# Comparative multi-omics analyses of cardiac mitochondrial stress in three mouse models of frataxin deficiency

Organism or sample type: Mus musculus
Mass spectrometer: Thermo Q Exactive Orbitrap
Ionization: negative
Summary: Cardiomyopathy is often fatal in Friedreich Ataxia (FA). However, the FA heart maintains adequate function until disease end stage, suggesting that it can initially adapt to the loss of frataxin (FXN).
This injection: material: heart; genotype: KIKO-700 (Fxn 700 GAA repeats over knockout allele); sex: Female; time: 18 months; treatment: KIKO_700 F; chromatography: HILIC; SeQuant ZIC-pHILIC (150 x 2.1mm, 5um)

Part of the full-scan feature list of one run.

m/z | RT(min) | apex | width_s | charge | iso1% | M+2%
406.902 | 17.16 | 1.8e4 | 99 | - | - | -
89.047 | 17.16 | 1.3e4 | 34 | - | - | -
108.996 | 17.16 | 1.2e4 | 69 | - | - | -
256.991 | 17.20 | 4.4e4 | 148 | - | - | -
76.012 | 17.25 | 2.3e4 | 256 | - | - | -
118.030 | 17.25 | 1.5e4 | 195 | - | - | -
158.950 | 17.25 | 1.3e4 | 41 | - | - | -
137.003 | 17.27 | 8.3e4 | 175 | - | - | -
463.012 | 17.27 | 1.7e4 | 63 | - | - | -
358.943 | 17.27 | 1.5e4 | 71 | - | - | -
99.028 | 17.27 | 1.3e4 | 31 | - | - | -
121.031 | 17.29 | 9.0e4 | 265 | - | - | -
260.976 | 17.29 | 7.8e4 | 171 | - | - | -
214.981 | 17.29 | 3.2e4 | 126 | - | - | -
183.041 | 17.29 | 1.4e4 | 111 | - | - | -
440.946 | 17.29 | 1.3e4 | 22 | - | - | -
165.055 | 17.32 | 1.8e4 | 278 | - | - | -
120.045 | 17.32 | 1.2e4 | 82 | - | - | -
109.029 | 17.34 | 6.6e4 | 312 | - | - | -
120.035 | 17.34 | 3.1e4 | 222 | - | - | -
118.933 | 17.34 | 1.3e4 | 65 | - | - | -
151.040 | 17.36 | 7.3e4 | 399 | - | - | -
152.046 | 17.36 | 3.6e4 | 18 | - | - | -
155.035 | 17.36 | 3.6e4 | 348 | - | - | -
219.007 | 17.36 | 1.5e4 | 68 | - | - | -
123.056 | 17.39 | 6.7e4 | 563 | - | - | -
291.027 | 17.39 | 3.9e4 | 290 | - | - | -
142.996 | 17.39 | 2.1e4 | 74 | - | - | -
160.040 | 17.39 | 2.1e4 | 261 | - | - | -
175.040 | 17.39 | 1.4e4 | 52 | - | - | -
144.981 | 17.39 | 1.3e4 | 30 | - | - | -
158.939 | 17.39 | 1.2e4 | 33 | - | - | -
175.025 | 17.41 | 2.0e4 | 33 | - | - | -
374.961 | 17.41 | 1.4e4 | 52 | - | - | -
334.969 | 17.41 | 1.3e4 | 79 | - | - | -
135.031 | 17.43 | 4.6e4 | 26 | - | - | -
105.038 | 17.43 | 2.1e4 | 216 | - | - | -
141.011 | 17.43 | 2.0e4 | 20 | - | - | -
258.913 | 17.43 | 1.5e4 | 56 | - | - | -
187.061 | 17.43 | 1.2e4 | 37 | - | - | -
